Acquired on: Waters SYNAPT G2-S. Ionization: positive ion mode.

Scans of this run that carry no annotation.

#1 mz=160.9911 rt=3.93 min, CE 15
142.994 (606), 133.064 (999), 116.049 (785)

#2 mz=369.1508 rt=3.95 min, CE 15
369.148 (805), 354.008 (416), 351.138 (458), 308.957 (402), 291.832 (333), 290.948 (513), 290.869 (541), 289.074 (333), 287.854 (333), 283.021 (416), 269.014 (708), 267.857 (375), 259.060 (361), 254.901 (416), 252.038 (361), 243.017 (638), 240.993 (375), 239.073 (513), 237.130 (389), 233.857 (319), 232.956 (430), 225.994 (319), 222.023 (444), 214.048 (652), 208.990 (375), 205.034 (569), 201.129 (472), 199.025 (791), 193.121 (777), 171.080 (999), 165.906 (638), 165.021 (777), 158.998 (472), 135.090 (472), 117.072 (472), 117.036 (555)

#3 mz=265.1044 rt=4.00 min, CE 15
238.836 (908), 231.068 (361), 225.099 (509), 224.042 (545), 219.114 (454), 217.055 (618), 209.042 (370), 203.041 (400), 202.095 (381), 201.072 (400), 197.132 (472), 185.068 (363), 177.926 (414), 177.025 (599), 174.901 (436), 173.030 (526), 166.933 (599), 161.110 (708), 154.079 (454), 153.056 (454), 146.976 (345), 142.077 (363), 137.009 (363), 135.909 (599), 132.993 (400), 131.018 (654), 130.075 (418), 129.070 (872), 129.057 (527), 129.023 (418), 125.015 (999), 124.995 (926), 120.044 (431), 118.920 (545), 113.009 (345), 101.038 (563)

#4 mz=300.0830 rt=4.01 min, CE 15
264.090 (390), 258.047 (270), 256.099 (654), 256.093 (488), 255.114 (999), 229.088 (431), 228.114 (300), 228.102 (390), 228.078 (360), 227.122 (439), 227.079 (400), 227.039 (370), 226.071 (400), 221.959 (400), 221.024 (611), 210.097 (561), 210.056 (400), 209.106 (300), 209.096 (230), 199.096 (436), 199.087 (337), 197.079 (422), 189.868 (260), 183.093 (270), 172.113 (421), 169.034 (290), 167.059 (461), 160.993 (451), 159.047 (360), 155.062 (380), 143.088 (320), 139.077 (551), 132.079 (280), 126.968 (250), 120.080 (270), 117.072 (300)

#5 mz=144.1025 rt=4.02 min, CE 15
144.101 (999), 105.070 (693)

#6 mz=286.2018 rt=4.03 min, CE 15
251.182 (214), 245.074 (306), 239.120 (196), 222.912 (162), 217.995 (173), 214.059 (162), 211.152 (156), 210.898 (323), 209.874 (330), 208.127 (173), 204.967 (237), 200.046 (248), 197.075 (202), 189.071 (202), 185.133 (399), 177.873 (196), 173.100 (167), 171.115 (155), 167.088 (214), 166.122 (283), 160.071 (173), 159.109 (202), 158.095 (179), 156.093 (225), 155.017 (191), 153.024 (254), 149.100 (227), 146.104 (225), 144.091 (243), 143.084 (999), 141.019 (150), 129.881 (231), 117.069 (294), 115.056 (179), 112.022 (202), 105.071 (179)

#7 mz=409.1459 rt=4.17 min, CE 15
384.164 (792), 369.150 (534), 362.134 (586), 333.073 (586), 323.231 (448), 322.095 (500), 318.859 (482), 292.102 (706), 288.288 (517), 284.976 (655), 279.088 (448), 267.104 (500), 265.130 (844), 237.929 (568), 233.155 (999), 233.118 (658), 229.106 (482), 228.977 (586), 217.097 (586), 199.077 (465), 199.025 (431), 193.082 (448), 193.049 (792), 177.042 (620), 175.037 (551), 169.983 (586), 154.980 (740), 154.079 (723), 151.043 (551), 143.951 (482), 141.071 (810), 137.063 (534), 123.014 (672), 121.996 (568), 109.103 (723), 107.086 (568)

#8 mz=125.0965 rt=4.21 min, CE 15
125.081 (999)

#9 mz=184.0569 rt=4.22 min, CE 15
169.056 (242), 167.076 (454), 156.094 (288), 155.085 (999), 154.079 (908), 153.071 (348), 144.082 (287), 142.067 (316), 142.040 (908), 141.069 (272), 133.140 (348), 129.069 (424), 128.049 (348), 117.067 (469), 115.056 (500), 101.971 (530), 100.957 (227)

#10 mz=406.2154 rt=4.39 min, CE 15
406.218 (999), 370.653 (47), 368.652 (49), 365.001 (64), 351.042 (43), 350.108 (91), 346.144 (39), 341.969 (66), 323.226 (109), 315.139 (70), 271.074 (52), 256.944 (54), 252.009 (62), 246.997 (37), 233.149 (43), 232.093 (37), 231.139 (94), 231.132 (120), 231.101 (101), 230.069 (41), 222.991 (41), 216.878 (87), 215.141 (179), 207.805 (43), 189.029 (45), 188.074 (49), 182.007 (44), 181.856 (41), 181.008 (51), 163.112 (64), 159.076 (56), 156.988 (58), 132.891 (41), 123.041 (39), 119.085 (43), 118.997 (49)

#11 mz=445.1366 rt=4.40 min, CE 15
357.910 (188), 313.113 (328), 309.101 (244), 293.149 (293), 282.925 (209), 276.107 (209), 272.213 (188), 271.137 (300), 269.106 (999), 269.096 (207), 268.075 (202), 265.053 (265), 251.037 (181), 244.090 (202), 243.129 (293), 239.995 (223), 236.036 (209), 227.113 (230), 227.096 (181), 225.124 (272), 209.086 (188), 209.052 (223), 207.104 (436), 191.077 (383), 186.021 (216), 182.012 (394), 179.018 (481), 177.018 (371), 169.052 (233), 166.058 (181), 148.121 (258), 143.949 (237), 133.103 (223), 125.029 (223), 123.015 (181), 112.957 (188)

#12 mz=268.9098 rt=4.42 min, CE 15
253.198 (353), 237.082 (661), 237.024 (599), 234.104 (845), 210.140 (415), 198.932 (569), 197.131 (719), 189.961 (599), 189.928 (553), 189.127 (430), 187.009 (400), 185.133 (722), 182.937 (922), 173.096 (399), 171.919 (507), 171.115 (476), 169.102 (753), 165.070 (507), 163.073 (615), 161.132 (492), 157.101 (784), 155.082 (461), 147.117 (907), 145.102 (999), 144.094 (876), 143.084 (584), 142.077 (676), 135.120 (599), 131.051 (492), 130.066 (584), 128.063 (353), 121.102 (876), 116.057 (400), 107.050 (353), 105.082 (461), 105.071 (409)

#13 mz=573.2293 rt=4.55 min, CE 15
573.233 (643), 553.436 (275), 547.512 (301), 477.097 (214), 472.996 (174), 464.898 (235), 461.042 (147), 457.096 (167), 425.996 (348), 413.383 (235), 402.651 (161), 401.155 (201), 399.083 (194), 398.201 (757), 398.060 (188), 397.202 (999), 397.191 (240), 395.106 (214), 378.762 (188), 364.041 (194), 363.049 (174), 352.250 (147), 329.039 (235), 324.156 (194), 322.970 (154), 321.154 (161), 320.166 (228), 318.030 (275), 317.078 (281), 288.990 (174), 262.962 (194), 254.900 (355), 241.764 (275), 217.004 (188), 152.073 (188), 126.970 (199)

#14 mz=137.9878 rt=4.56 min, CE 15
109.984 (999)

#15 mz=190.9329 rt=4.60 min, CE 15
162.069 (555), 161.097 (379), 151.059 (496), 149.095 (833), 144.056 (480), 141.070 (404), 134.057 (504), 129.070 (999), 129.064 (830), 107.049 (706), 104.050 (732)

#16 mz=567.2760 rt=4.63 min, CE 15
567.277 (195), 433.164 (47), 414.183 (58), 393.257 (50), 393.093 (40), 392.245 (310), 392.129 (42), 391.251 (339), 391.244 (999), 375.089 (52), 372.435 (60), 367.418 (47), 213.091 (47)

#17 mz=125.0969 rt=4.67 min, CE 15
122.917 (999)

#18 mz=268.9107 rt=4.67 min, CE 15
267.114 (537), 260.139 (426), 258.800 (444), 248.035 (481), 223.079 (370), 221.039 (481), 215.847 (629), 213.131 (407), 210.882 (537), 207.119 (537), 201.084 (888), 200.869 (333), 195.902 (424), 182.937 (592), 181.085 (351), 181.050 (351), 178.077 (407), 174.991 (444), 171.872 (777), 166.933 (999), 163.006 (366), 161.132 (888), 160.878 (462), 158.030 (555), 157.101 (407), 156.049 (537), 145.877 (500), 145.062 (500), 143.086 (777), 142.080 (333), 136.034 (407), 134.987 (370), 133.101 (344), 132.905 (703), 112.926 (481), 106.052 (333)

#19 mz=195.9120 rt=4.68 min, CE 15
189.873 (200), 186.060 (158), 162.973 (158), 153.072 (231), 150.964 (158), 143.151 (158), 142.077 (200), 139.964 (273), 139.908 (431), 138.065 (389), 136.990 (558), 136.076 (189), 120.953 (999), 115.056 (337), 113.962 (242), 112.955 (189)

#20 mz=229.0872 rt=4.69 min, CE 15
217.044 (271), 211.878 (253), 199.078 (326), 194.911 (308), 193.980 (380), 183.093 (525), 173.129 (290), 169.837 (344), 167.040 (326), 165.197 (308), 164.929 (308), 162.000 (633), 151.053 (669), 150.912 (543), 148.928 (687), 148.910 (290), 145.086 (705), 132.904 (999), 132.899 (629), 129.070 (398), 128.061 (308), 116.052 (561), 113.962 (344)

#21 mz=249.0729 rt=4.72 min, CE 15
229.198 (91), 225.012 (70), 215.095 (56), 210.942 (63), 208.947 (84), 208.941 (132), 199.976 (58), 193.108 (61), 191.936 (81), 191.930 (78), 185.050 (70), 182.901 (68), 181.099 (54), 177.089 (65), 175.015 (91), 173.056 (54), 168.862 (87), 167.918 (362), 159.085 (84), 153.069 (56), 151.906 (61), 150.919 (62), 150.913 (151), 150.907 (69), 150.059 (70), 149.906 (999), 147.053 (75), 143.090 (54), 137.888 (56), 133.911 (61), 133.906 (63), 132.995 (89), 132.903 (343), 120.078 (117), 115.056 (161), 105.069 (51)

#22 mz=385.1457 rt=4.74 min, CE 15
370.857 (538), 366.171 (403), 350.102 (672), 331.029 (461), 329.968 (346), 325.237 (365), 316.125 (423), 304.057 (634), 298.005 (480), 286.310 (384), 283.840 (327), 269.029 (365), 267.847 (749), 260.808 (346), 260.052 (365), 259.102 (461), 256.807 (365), 254.082 (500), 249.039 (500), 246.888 (864), 231.052 (346), 220.870 (307), 214.826 (519), 209.115 (999), 180.081 (361), 175.005 (653), 171.080 (538), 170.994 (327), 164.039 (403), 150.973 (377), 148.119 (423), 148.009 (423), 141.071 (403), 138.983 (288), 125.025 (500), 102.995 (288)

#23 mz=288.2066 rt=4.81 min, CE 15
288.205 (270), 284.851 (167), 284.321 (151), 271.140 (151), 252.948 (173), 243.208 (275), 228.134 (254), 228.124 (146), 227.132 (211), 225.057 (146), 217.861 (103), 217.097 (113), 215.091 (119), 212.870 (124), 211.141 (157), 206.054 (97), 203.069 (119), 200.083 (92), 196.072 (108), 177.091 (238), 171.000 (167), 159.043 (97), 159.011 (151), 158.060 (173), 157.082 (108), 146.106 (372), 145.105 (999), 144.101 (211), 139.833 (146), 138.057 (108), 130.065 (216), 129.072 (211), 126.100 (113), 119.085 (113), 113.916 (124), 100.937 (103)

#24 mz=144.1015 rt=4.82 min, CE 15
144.100 (999), 127.056 (346), 115.054 (754), 102.925 (486)

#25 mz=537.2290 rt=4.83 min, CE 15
537.233 (82), 528.506 (63), 503.787 (63), 494.175 (79), 478.190 (60), 474.791 (60), 456.772 (98), 433.107 (72), 432.106 (66), 405.094 (72), 396.061 (63), 384.177 (104), 368.746 (63), 365.191 (69), 364.092 (63), 362.204 (155), 362.196 (218), 361.883 (60), 361.198 (999), 360.069 (82), 359.191 (88), 348.073 (79), 345.798 (91), 344.187 (142), 343.189 (412), 343.174 (145), 340.838 (173), 324.974 (72), 291.744 (63), 273.145 (66), 272.980 (63), 272.957 (88), 261.008 (60), 259.063 (60), 159.112 (63), 151.072 (110)

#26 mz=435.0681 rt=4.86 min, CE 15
435.070 (184), 430.399 (72), 415.097 (110), 408.827 (59), 398.038 (55), 383.694 (74), 367.040 (93), 357.121 (89), 356.113 (82), 354.143 (65), 353.096 (999), 340.088 (78), 339.072 (82), 332.119 (72), 324.083 (63), 323.178 (68), 316.690 (57), 306.813 (108), 303.067 (80), 297.067 (61), 296.058 (51), 295.197 (55), 293.271 (78), 284.807 (61), 280.037 (80), 273.114 (93), 268.086 (55), 229.920 (68), 226.063 (72), 225.017 (104), 224.008 (76), 217.077 (55), 213.004 (55), 197.983 (87), 180.994 (55), 137.042 (51)

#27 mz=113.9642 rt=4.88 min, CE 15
113.872 (999)

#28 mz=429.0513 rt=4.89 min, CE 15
412.747 (621), 407.176 (843), 345.001 (910), 344.025 (466), 332.756 (488), 327.812 (422), 326.804 (999), 326.059 (466), 314.793 (466), 289.875 (666), 271.936 (577), 266.846 (511), 266.088 (799), 256.114 (422), 255.117 (444), 254.049 (843), 253.800 (755), 252.929 (422), 236.947 (466), 233.950 (466), 232.907 (599), 231.029 (888), 230.025 (422), 227.035 (444), 207.960 (888), 194.021 (466), 193.015 (866), 189.055 (533), 189.033 (599), 185.027 (444), 177.023 (599), 176.987 (422), 161.002 (821), 147.117 (621), 133.969 (444), 119.014 (533)

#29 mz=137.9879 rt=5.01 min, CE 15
136.626 (999)

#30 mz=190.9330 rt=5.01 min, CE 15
185.024 (290), 177.947 (294), 161.098 (426), 158.075 (235), 150.914 (382), 148.114 (529), 145.104 (279), 135.048 (999), 123.143 (338), 123.099 (676), 107.047 (661)

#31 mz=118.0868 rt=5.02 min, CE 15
118.087 (999), 118.084 (528)

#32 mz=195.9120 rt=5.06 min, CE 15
184.055 (490), 179.027 (283), 155.087 (283), 141.071 (602), 138.964 (999), 136.929 (339), 126.899 (452), 120.957 (848), 120.947 (528), 118.919 (452), 117.970 (318)

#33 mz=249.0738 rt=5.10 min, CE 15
233.222 (83), 231.081 (75), 226.957 (75), 222.068 (145), 211.066 (70), 211.012 (54), 209.948 (52), 206.158 (49), 199.008 (54), 196.921 (80), 192.931 (62), 191.890 (65), 190.931 (427), 190.115 (73), 187.002 (44), 183.011 (44), 181.988 (65), 180.920 (101), 178.073 (59), 169.912 (100), 169.054 (59), 168.927 (49), 167.918 (308), 166.904 (80), 163.047 (44), 156.080 (62), 153.068 (224), 151.919 (80), 151.904 (134), 150.912 (121), 149.907 (999), 144.925 (65), 135.909 (57), 133.904 (232), 132.905 (802), 129.055 (66)

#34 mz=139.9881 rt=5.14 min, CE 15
128.066 (315), 115.056 (999)

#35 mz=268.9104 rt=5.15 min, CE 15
264.865 (627), 259.041 (604), 256.838 (372), 251.095 (488), 228.889 (395), 226.924 (372), 225.163 (837), 225.019 (999), 213.027 (441), 212.877 (488), 212.869 (372), 211.828 (534), 210.882 (418), 209.900 (883), 208.098 (441), 205.086 (511), 196.073 (674), 182.030 (393), 175.901 (418), 172.001 (767), 158.897 (349), 157.892 (651), 154.062 (418), 153.070 (349), 151.928 (511), 147.061 (395), 141.069 (720), 140.982 (349), 140.868 (790), 133.000 (604), 131.086 (372), 131.053 (404), 131.048 (839), 126.039 (715), 125.003 (558), 119.088 (441)

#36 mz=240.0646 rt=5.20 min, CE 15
225.992 (215), 215.054 (379), 200.033 (215), 191.035 (316), 183.120 (341), 179.914 (190), 179.003 (291), 172.111 (202), 168.095 (443), 165.957 (211), 160.991 (443), 160.924 (303), 156.888 (190), 153.025 (454), 153.021 (519), 151.075 (999), 151.054 (190), 150.915 (215), 150.069 (215), 144.088 (240), 138.066 (632), 133.066 (190), 131.046 (215), 130.077 (354), 130.000 (367), 126.971 (266), 126.043 (240), 123.070 (329), 119.085 (240), 119.049 (303), 119.014 (266), 110.975 (456), 109.081 (228), 108.960 (228), 108.058 (266), 105.071 (341)

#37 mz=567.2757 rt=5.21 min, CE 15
567.276 (260), 392.248 (331), 391.245 (999), 353.173 (74)

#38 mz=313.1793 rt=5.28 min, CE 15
294.241 (290), 290.007 (290), 274.175 (550), 274.016 (478), 254.971 (999), 252.899 (304), 249.031 (449), 244.818 (492), 234.933 (492), 226.085 (463), 223.148 (478), 219.276 (333), 217.966 (492), 212.875 (541), 211.872 (319), 209.083 (319), 205.047 (420), 197.035 (362), 185.071 (912), 181.965 (405), 181.052 (319), 173.030 (319), 157.102 (333), 151.077 (290), 147.048 (854), 145.099 (391), 144.913 (724), 143.084 (348), 138.060 (333), 133.100 (289), 132.903 (449), 128.064 (275), 126.987 (362), 124.989 (290), 117.071 (463), 103.054 (376)

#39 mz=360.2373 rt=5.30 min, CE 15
335.213 (340), 331.991 (872), 322.319 (574), 322.073 (340), 307.997 (319), 304.913 (383), 304.827 (383), 302.945 (510), 286.147 (468), 283.064 (319), 282.256 (446), 273.081 (298), 263.849 (319), 259.852 (425), 248.889 (340), 244.862 (468), 220.891 (659), 216.810 (357), 205.998 (659), 200.866 (340), 199.133 (999), 188.982 (298), 183.078 (570), 175.006 (298), 173.098 (893), 161.030 (489), 159.117 (468), 156.068 (425), 145.046 (531), 139.904 (383), 120.969 (340), 119.019 (850), 110.976 (574), 109.980 (319)

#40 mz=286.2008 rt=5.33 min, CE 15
286.199 (999), 274.926 (102), 273.061 (112), 271.060 (97), 257.083 (107), 241.196 (155), 239.047 (97), 230.882 (136), 229.883 (116), 228.891 (121), 227.128 (126), 226.776 (165), 214.090 (92), 205.994 (92), 199.980 (87), 198.915 (184), 198.092 (131), 197.057 (155), 197.004 (107), 184.995 (112), 184.878 (97), 180.080 (96), 172.085 (175), 158.082 (96), 156.090 (131), 149.096 (126), 144.102 (509), 139.993 (141), 135.083 (204), 134.942 (107), 127.159 (92), 122.976 (107), 121.011 (112), 115.050 (170), 114.916 (87), 105.069 (92)
